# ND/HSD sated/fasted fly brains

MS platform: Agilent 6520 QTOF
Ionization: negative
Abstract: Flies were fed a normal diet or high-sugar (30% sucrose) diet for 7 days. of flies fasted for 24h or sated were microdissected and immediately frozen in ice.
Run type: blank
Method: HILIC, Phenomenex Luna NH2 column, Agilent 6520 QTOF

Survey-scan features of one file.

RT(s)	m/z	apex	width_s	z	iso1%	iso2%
1304	455.969	7.1e2	12	-	-	-
1304	657.792	6.9e2	48	-	-	-
1304	760.770	5.7e2	20	-	-	-
1305	439.872	1.1e3	43	-	-	-
1305	59.015	8.7e2	65	-	-	-
1305	554.812	7.4e2	66	-	-	-
1305	431.832	6.0e2	15	-	-	-
1305	330.849	5.7e2	11	-	-	-
1306	374.851	1.1e3	18	-	-	-
1306	499.844	7.4e2	29	-	-	-
1306	285.046	7.1e2	17	-	-	-
1306	174.056	6.9e2	18	-	-	-
1306	120.036	5.6e2	16	-	-	-
1306	283.261	5.2e2	10	-	-	-
1307	442.872	7.2e2	5	-	-	-
1307	276.881	6.7e2	18	-	-	-
1307	296.883	5.9e2	7	-	-	-
1308	416.961	6.7e2	14	-	-	-
1308	184.986	5.5e2	15	-	-	-
1308	364.976	5.4e2	26	-	-	-
1309	196.909	1.2e3	23	-	-	-
1309	115.077	5.5e2	49	-	-	-
1310	358.883	9.1e2	9	-	-	-
1310	350.855	7.6e2	30	-	-	-
1310	168.963	6.5e2	32	-	-	-
1311	339.900	6.7e2	11	-	-	-
1311	275.877	5.9e2	16	-	-	-
1311	291.087	5.4e2	23	-	-	-
1311	613.789	5.3e2	11	-	-	-
1311	622.818	5.3e2	24	-	-	-
1312	551.814	7.0e2	10	-	-	-
1312	537.809	5.8e2	7	-	-	-
1312	192.073	5.4e2	14	-	-	-
1313	416.871	9.6e2	47	-	-	-
1313	176.980	7.8e2	19	-	-	-
1313	94.981	7.0e2	86	-	-	-
1313	682.790	6.0e2	4	-	-	-
1313	416.273	5.6e2	7	-	-	-
1314	152.932	1.1e3	23	-	-	-
1314	186.980	1.1e3	12	-	-	-
1314	520.846	8.7e2	47	-	-	-
1314	332.892	5.8e2	8	-	-	-
1314	211.918	5.7e2	6	-	-	-
1315	208.067	1.1e3	11	-	-	-
1315	456.958	8.8e2	6	-	-	-
1316	167.025	7.9e2	21	-	-	-
1317	141.017	9.1e2	63	-	-	-
1317	681.786	6.2e2	6	-	-	-
1317	983.994	5.8e2	16	-	-	-
1317	373.860	5.3e2	24	-	-	-
1318	477.833	1.1e3	9	-	-	-
1318	374.857	7.6e2	11	-	-	-
1319	700.801	5.5e2	10	-	-	-
1320	198.953	8.6e2	49	-	-	-
1320	312.976	5.3e2	12	-	-	-
1321	413.823	1.2e3	11	-	-	-
1321	372.972	9.0e2	24	-	-	-
1321	537.803	8.3e2	24	1	49	-
1321	413.876	8.3e2	10	-	-	-
1321	560.806	6.5e2	24	-	-	-
1321	356.846	5.7e2	29	-	-	-
1321	416.956	5.5e2	8	-	-	-
1321	593.779	5.3e2	56	-	-	-
1322	492.798	5.2e2	21	-	-	-
1324	374.851	9.4e2	6	-	-	-
1324	637.781	6.3e2	16	-	-	-
1324	1062.022	5.2e2	14	-	-	-
1325	378.993	1.0e3	12	-	-	-
1325	276.929	7.2e2	15	-	-	-
1325	596.807	7.0e2	18	-	-	-
1325	551.804	5.9e2	12	-	-	-
1326	516.797	6.0e2	27	-	-	-
1327	655.784	6.1e2	37	-	-	-
1327	560.810	5.5e2	6	-	-	-
1328	1000.924	1.3e3	138	-	-	-
1328	254.908	1.2e3	7	-	-	-
1328	390.865	1.1e3	31	-	-	-
1328	459.828	5.9e2	26	-	-	-
1329	640.780	5.9e2	66	-	-	-
1329	716.759	5.2e2	14	-	-	-
1330	167.025	8.7e2	35	-	-	-
1330	596.812	7.5e2	8	-	-	-
1330	491.801	6.9e2	51	-	-	-
1330	171.139	6.4e2	9	-	-	-
1330	630.790	6.1e2	19	-	-	-
1331	313.896	9.8e2	8	-	-	-
1331	435.086	6.1e2	23	-	-	-
1331	120.039	6.0e2	33	-	-	-
1332	432.826	9.4e2	25	-	-	-
1332	499.840	9.2e2	20	-	-	-
1332	176.982	9.0e2	14	-	-	-
1332	595.788	8.3e2	17	-	-	-
1332	188.899	5.3e2	13	-	-	-
1333	612.785	1.2e3	41	-	-	-
1333	314.897	1.1e3	12	-	-	-
1333	399.859	9.7e2	9	-	-	-
1333	198.905	5.4e2	17	-	-	-
1334	175.956	5.5e2	12	-	-	-
1335	176.976	9.9e2	21	-	-	-
1335	761.763	5.3e2	33	-	-	-
